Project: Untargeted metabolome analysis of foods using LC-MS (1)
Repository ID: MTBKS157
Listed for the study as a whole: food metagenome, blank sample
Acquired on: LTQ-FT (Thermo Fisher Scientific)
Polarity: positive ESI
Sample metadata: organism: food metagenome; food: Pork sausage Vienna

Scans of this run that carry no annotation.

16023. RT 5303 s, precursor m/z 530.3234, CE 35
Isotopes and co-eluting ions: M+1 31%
512.328	100.0%
487.380	3.2%
469.321	13.3%
389.349	66.0%
315.328	4.0%
297.336	2.8%

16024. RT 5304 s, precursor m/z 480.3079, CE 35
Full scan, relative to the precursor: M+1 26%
463.231	71.4%
462.273	100.0%
420.238	3.9%
419.186	7.4%
340.354	29.9%
339.357	56.3%

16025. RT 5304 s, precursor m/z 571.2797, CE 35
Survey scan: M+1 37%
553.425	4.3%
552.404	16.9%
486.299	93.2%
458.302	13.6%
401.146	5.4%
312.182	9.2%
311.273	2.2%
286.206	100.0%
284.282	3.2%
260.286	5.8%
227.048	5.5%
201.068	12.0%
184.043	7.0%

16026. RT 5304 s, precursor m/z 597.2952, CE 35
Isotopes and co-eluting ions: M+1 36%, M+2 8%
580.548	2.1%
513.285	8.3%
512.240	26.9%
484.286	2.3%
470.346	2.4%
427.136	3.7%
399.201	2.8%
313.158	18.0%
312.182	100.0%
287.158	11.3%
286.155	69.0%
262.135	3.8%
228.111	2.8%
227.018	36.5%
201.036	14.9%
199.073	2.3%

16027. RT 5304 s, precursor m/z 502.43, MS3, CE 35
444.317	22.3%
443.314	100.0%
307.344	2.4%
163.114	3.6%

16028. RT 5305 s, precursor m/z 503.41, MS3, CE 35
444.379	100.0%
443.198	14.0%
163.063	2.9%

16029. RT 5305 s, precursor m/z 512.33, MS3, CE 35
469.313	100.0%
387.317	2.9%
371.071	3.2%
358.326	11.3%
315.343	18.7%
297.354	12.9%
215.224	2.2%
171.105	2.4%

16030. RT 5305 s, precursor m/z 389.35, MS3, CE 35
371.461	60.6%
353.422	72.5%
315.403	70.9%
301.436	46.8%
297.501	49.0%
269.335	41.7%
255.266	73.1%
219.317	46.2%
215.273	39.8%
213.243	41.5%
201.209	51.7%
199.123	58.8%
187.370	50.6%
177.227	49.2%
175.143	49.5%
171.041	68.1%
169.090	44.5%
161.169	64.6%
159.241	38.8%
145.075	100.0%
143.008	54.3%
130.939	56.3%

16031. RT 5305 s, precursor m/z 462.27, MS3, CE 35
445.370	9.8%
419.189	100.0%
399.726	3.9%
394.260	6.3%
363.270	3.9%
339.487	9.2%
321.159	8.2%
308.330	40.1%
279.358	3.5%
265.163	20.7%

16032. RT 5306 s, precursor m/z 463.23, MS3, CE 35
445.442	11.8%
434.324	4.8%
420.190	100.0%
419.466	25.3%
383.663	2.5%
364.321	3.3%
340.344	2.6%
328.840	3.4%
321.251	2.5%
309.495	12.1%
308.256	8.0%
280.484	4.5%
266.280	17.8%
265.197	8.2%
262.422	6.3%
247.314	5.4%
155.149	7.0%

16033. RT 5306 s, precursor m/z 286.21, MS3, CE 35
201.054	100.0%
171.166	3.0%
134.974	3.3%

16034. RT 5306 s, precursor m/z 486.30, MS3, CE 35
468.306	10.5%
458.322	75.3%
444.322	4.7%
442.320	3.3%
403.099	4.6%
401.208	100.0%
385.091	3.5%
383.134	14.9%
375.072	4.4%
373.273	35.5%
371.370	5.6%
364.315	10.6%
359.139	5.7%
357.231	11.9%
345.206	18.5%
338.256	2.9%
336.351	4.2%
331.283	6.3%
286.249	11.0%
265.139	3.3%
223.215	3.9%
172.929	3.9%

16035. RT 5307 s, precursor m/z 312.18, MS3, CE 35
227.116	100.0%
163.873	3.4%
111.988	4.1%

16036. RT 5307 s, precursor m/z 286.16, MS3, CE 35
201.068	100.0%

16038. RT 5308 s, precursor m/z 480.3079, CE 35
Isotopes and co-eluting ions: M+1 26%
462.269	100.0%
419.157	6.6%
339.355	46.1%

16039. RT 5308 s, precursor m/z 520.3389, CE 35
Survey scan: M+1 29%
503.518	49.7%
502.444	100.0%
184.012	16.4%

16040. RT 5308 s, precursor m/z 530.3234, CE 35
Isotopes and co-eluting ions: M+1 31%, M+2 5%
512.282	100.0%
487.310	4.0%
469.361	10.4%
389.443	65.1%
315.320	5.3%

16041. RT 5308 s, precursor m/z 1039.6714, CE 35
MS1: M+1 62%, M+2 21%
980.677	2.1%
856.937	2.5%
623.320	11.7%
534.442	6.7%
520.488	100.0%
502.420	33.3%

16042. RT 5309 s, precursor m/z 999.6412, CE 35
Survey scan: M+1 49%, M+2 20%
943.365	34.2%
877.485	83.2%
759.205	31.4%
754.569	100.0%
750.820	78.8%
682.262	85.2%
641.937	76.1%
497.588	37.1%
391.299	34.2%

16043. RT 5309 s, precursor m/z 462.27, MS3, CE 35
444.324	9.2%
432.478	4.4%
419.222	100.0%
339.320	4.6%
321.271	2.1%
308.679	11.7%
307.001	4.7%
279.223	2.9%
265.269	29.1%
172.835	3.4%

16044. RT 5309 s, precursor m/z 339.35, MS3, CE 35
265.245	100.0%
263.720	4.9%
260.645	5.1%
247.291	31.8%
191.397	8.4%
187.010	6.5%
177.332	9.8%
173.180	9.1%
166.868	2.9%
163.000	16.2%
153.107	11.2%
151.027	5.3%
149.153	16.8%
139.070	4.9%
136.794	5.6%
135.022	13.6%
125.146	7.2%
122.914	9.8%
120.986	19.6%
110.829	3.0%
109.111	14.9%
107.216	4.5%

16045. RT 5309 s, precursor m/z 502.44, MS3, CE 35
444.374	24.3%
443.301	100.0%
307.439	3.0%
263.184	2.1%
165.951	2.4%
162.949	4.8%

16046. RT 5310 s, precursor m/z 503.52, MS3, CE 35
444.331	100.0%
443.549	40.0%
308.267	2.9%
163.073	2.7%

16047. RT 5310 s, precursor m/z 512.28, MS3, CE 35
494.577	2.3%
469.332	100.0%
399.523	2.1%
387.181	3.7%
385.313	2.6%
373.112	2.6%
358.433	6.5%
315.359	27.7%
297.247	12.7%
287.367	2.5%
241.452	3.1%
219.306	2.2%
217.243	3.6%
203.189	4.9%

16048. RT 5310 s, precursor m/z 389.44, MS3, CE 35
371.370	55.8%
315.342	45.5%
297.252	59.5%
249.375	32.7%
227.347	35.2%
217.112	57.6%
215.179	24.2%
213.096	31.9%
203.303	41.9%
199.138	58.2%
195.364	26.9%
189.013	30.0%
185.091	100.0%
169.234	28.8%
158.870	61.2%
157.268	26.8%
147.005	45.7%
143.118	50.3%
134.969	25.6%
132.899	44.7%
130.976	72.8%
120.736	26.4%

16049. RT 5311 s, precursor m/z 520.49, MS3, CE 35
502.452	100.0%
184.033	17.4%

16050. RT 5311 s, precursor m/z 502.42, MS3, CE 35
443.421	100.0%
319.218	7.7%
301.569	4.1%
195.021	5.9%
166.115	2.0%
163.103	8.7%

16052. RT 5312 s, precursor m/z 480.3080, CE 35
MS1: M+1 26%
462.228	100.0%
419.312	5.3%
339.357	47.2%

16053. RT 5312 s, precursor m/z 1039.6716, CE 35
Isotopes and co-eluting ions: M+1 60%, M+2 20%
623.445	8.1%
534.593	4.9%
520.446	100.0%
502.421	31.3%

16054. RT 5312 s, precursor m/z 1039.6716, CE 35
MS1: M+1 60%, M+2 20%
624.422	3.0%
623.325	12.1%
534.441	6.0%
521.427	26.1%
520.380	100.0%
503.419	11.0%
502.385	38.7%

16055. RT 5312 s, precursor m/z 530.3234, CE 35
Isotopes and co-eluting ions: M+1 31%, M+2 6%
513.323	100.0%
512.274	95.2%
488.408	3.4%
470.467	12.5%
469.293	12.6%
390.351	55.2%
389.328	53.5%
316.254	2.8%
315.207	4.3%
297.035	2.2%

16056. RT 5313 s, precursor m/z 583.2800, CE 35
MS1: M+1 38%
565.398	5.7%
514.471	2.8%
512.303	61.7%
498.244	100.0%
484.339	12.7%
480.153	4.6%
470.295	12.9%
461.233	3.6%
427.209	8.6%
399.192	9.4%
383.257	4.6%
350.227	3.9%
338.013	6.2%
324.390	5.1%
312.187	14.6%
298.190	60.4%
286.107	29.6%
272.226	9.2%
261.204	3.1%
246.163	7.6%
227.101	12.1%
201.045	6.6%

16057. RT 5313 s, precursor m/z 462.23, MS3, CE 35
444.383	44.6%
433.271	6.2%
419.802	8.3%
419.109	100.0%
402.843	3.1%
349.046	4.2%
333.886	2.1%
308.644	16.9%
306.911	4.5%
265.433	29.2%
247.040	7.9%
154.984	3.0%

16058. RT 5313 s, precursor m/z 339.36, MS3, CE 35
283.197	8.1%
279.345	8.9%
265.326	60.3%
261.394	7.4%
247.224	100.0%
191.125	9.2%
187.131	24.8%
181.070	11.3%
167.088	6.7%
165.147	20.7%
163.243	13.6%
153.159	14.4%
151.260	7.8%
149.025	26.7%
145.264	8.8%
142.883	11.0%
135.091	7.5%
126.986	11.9%
124.961	10.6%
121.137	13.8%
110.788	7.9%
108.982	30.4%

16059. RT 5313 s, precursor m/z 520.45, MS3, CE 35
502.411	100.0%
183.997	20.4%

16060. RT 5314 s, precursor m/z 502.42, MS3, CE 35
443.395	100.0%
307.225	3.6%
301.299	2.3%
277.392	5.7%

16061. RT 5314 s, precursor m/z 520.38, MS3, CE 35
502.367	100.0%
184.048	13.7%

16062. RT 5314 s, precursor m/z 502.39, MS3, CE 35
444.496	2.4%
443.368	100.0%
192.928	2.6%

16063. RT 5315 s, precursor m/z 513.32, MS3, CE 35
496.389	3.8%
485.493	3.1%
470.453	100.0%
469.767	15.8%
386.435	5.0%
359.418	9.9%
318.039	3.4%
316.245	15.7%
315.557	5.9%
309.395	2.7%
298.392	5.0%
278.114	2.2%
246.240	4.2%
244.344	3.2%
193.312	3.2%
186.163	2.5%
172.057	2.4%
159.082	2.2%

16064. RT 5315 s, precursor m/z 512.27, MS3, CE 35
483.257	2.4%
469.297	100.0%
385.374	3.5%
373.351	2.6%
358.328	13.3%
315.333	15.5%
297.369	9.0%
231.143	4.1%
217.165	3.1%

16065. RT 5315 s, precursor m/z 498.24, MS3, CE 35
480.312	10.8%
470.357	58.1%
468.307	3.8%
456.231	5.1%
430.438	3.2%
427.143	100.0%
401.095	5.6%
399.243	35.0%
381.237	11.8%
376.268	9.0%
373.049	3.7%
371.390	5.4%
359.240	7.8%
357.609	4.6%
350.204	16.9%
324.233	4.0%
322.434	7.5%
279.050	3.6%
277.207	3.3%
262.808	3.2%
246.145	10.4%
178.069	5.5%

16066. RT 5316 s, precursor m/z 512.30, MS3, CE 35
484.281	100.0%
441.986	27.1%
427.282	55.4%
409.349	8.8%
399.474	19.0%
385.320	13.5%
381.057	21.3%
371.091	3.6%
367.332	10.0%
363.968	3.7%
286.183	4.1%
277.187	44.3%
235.443	16.4%
170.006	6.1%
151.087	2.4%

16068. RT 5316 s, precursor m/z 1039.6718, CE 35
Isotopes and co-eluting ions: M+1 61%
623.408	9.2%
534.503	8.8%
520.395	100.0%
502.400	35.0%

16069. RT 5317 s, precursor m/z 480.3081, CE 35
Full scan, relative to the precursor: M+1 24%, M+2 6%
462.315	100.0%
419.186	6.5%
339.424	45.6%

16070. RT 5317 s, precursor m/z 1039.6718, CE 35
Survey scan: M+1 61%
1022.586	2.3%
624.416	8.3%
623.282	7.2%
534.511	7.8%
521.376	51.7%
520.383	100.0%
503.455	17.4%
502.377	30.4%

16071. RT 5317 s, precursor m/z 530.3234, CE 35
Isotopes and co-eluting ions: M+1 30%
522.530	2.7%
513.349	91.1%
512.269	100.0%
488.414	2.8%
487.329	3.9%
470.415	10.4%
469.390	11.5%
390.459	46.5%
389.366	57.6%
359.345	2.4%
358.312	2.5%
316.235	4.6%
315.268	3.9%
297.279	2.6%

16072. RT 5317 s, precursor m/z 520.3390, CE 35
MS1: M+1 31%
504.423	50.4%
503.435	100.0%
185.130	4.4%
184.060	11.5%

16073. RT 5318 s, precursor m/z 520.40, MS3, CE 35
502.467	100.0%
184.021	11.9%

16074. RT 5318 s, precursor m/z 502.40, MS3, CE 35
443.319	100.0%
307.178	8.7%
235.149	2.5%
221.935	3.8%
163.528	3.3%

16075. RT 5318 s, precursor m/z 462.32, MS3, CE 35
444.363	14.5%
432.959	2.9%
419.151	100.0%
335.172	2.3%
308.468	9.8%
279.316	3.8%
265.302	26.3%
247.256	6.1%
154.785	3.6%

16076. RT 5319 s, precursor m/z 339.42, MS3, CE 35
321.165	22.3%
303.356	13.6%
265.859	2.9%
265.258	100.0%
247.322	39.5%
219.346	5.6%
201.030	9.2%
195.269	22.2%
189.088	11.8%
177.121	9.2%
175.224	3.1%
173.225	6.4%
166.833	4.3%
165.172	8.3%
163.035	3.6%
149.092	5.6%
137.097	13.2%
135.295	13.8%
123.271	3.1%
121.033	46.5%
109.121	8.1%
107.141	31.2%

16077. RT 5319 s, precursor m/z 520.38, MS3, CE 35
502.499	100.0%
183.926	18.5%

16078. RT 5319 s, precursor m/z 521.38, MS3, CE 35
503.489	100.0%
184.076	4.2%

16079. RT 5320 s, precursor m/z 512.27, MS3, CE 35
469.409	100.0%
389.395	2.7%
385.469	3.3%
373.447	2.8%
358.579	10.2%
332.095	2.0%
315.344	17.8%
297.272	11.9%
287.410	2.2%
231.043	2.9%
217.216	2.2%
205.173	3.8%
173.101	2.5%
155.086	2.3%

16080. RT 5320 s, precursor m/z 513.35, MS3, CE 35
470.399	100.0%
469.499	18.4%
452.454	3.8%
402.265	3.1%
401.331	2.7%
400.337	3.1%
387.109	2.9%
385.972	2.8%
385.208	6.3%
359.481	5.7%
358.242	4.0%
342.395	4.1%
317.700	2.4%
316.237	44.7%
298.425	7.4%
297.088	5.0%
220.323	2.8%
198.914	2.2%
172.154	2.8%

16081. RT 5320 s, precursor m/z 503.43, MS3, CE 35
445.286	46.9%
444.355	100.0%
443.435	11.7%
321.358	2.7%
318.165	3.0%
290.310	3.0%
264.435	7.8%
237.313	2.8%
235.111	2.1%
187.353	2.4%
181.192	2.5%
164.155	2.8%

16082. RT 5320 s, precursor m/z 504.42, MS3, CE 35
445.332	100.0%
444.292	27.5%
417.186	4.8%
291.258	2.4%
263.153	5.5%
161.390	2.2%

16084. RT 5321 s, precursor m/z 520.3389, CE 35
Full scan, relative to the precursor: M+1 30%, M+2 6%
502.494	100.0%
184.066	14.7%

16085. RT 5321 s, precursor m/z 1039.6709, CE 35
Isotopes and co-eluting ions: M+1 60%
980.462	2.3%
624.368	3.0%
623.283	8.5%
534.541	4.6%
521.449	26.1%
520.383	100.0%
503.456	10.0%
502.407	29.1%

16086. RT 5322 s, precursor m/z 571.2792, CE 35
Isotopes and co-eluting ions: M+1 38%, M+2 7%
553.386	10.7%
552.404	9.0%
486.221	100.0%
458.255	71.7%
423.380	2.1%
401.163	7.3%
373.274	5.0%
364.199	4.1%
338.269	7.3%
286.258	2.4%
260.237	8.9%
184.067	4.7%

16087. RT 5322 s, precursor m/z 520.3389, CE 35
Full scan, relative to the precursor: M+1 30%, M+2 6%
504.462	100.0%
503.560	47.9%
502.800	7.5%
186.085	2.3%
185.111	6.0%
184.051	13.2%

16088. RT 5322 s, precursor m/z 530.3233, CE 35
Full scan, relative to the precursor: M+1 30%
513.367	65.5%
512.311	100.0%
487.340	3.5%
470.407	6.9%
469.223	11.0%
390.472	42.7%
389.304	52.1%
358.384	2.2%

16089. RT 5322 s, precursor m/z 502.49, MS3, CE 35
443.303	100.0%
319.535	2.1%
307.211	2.7%
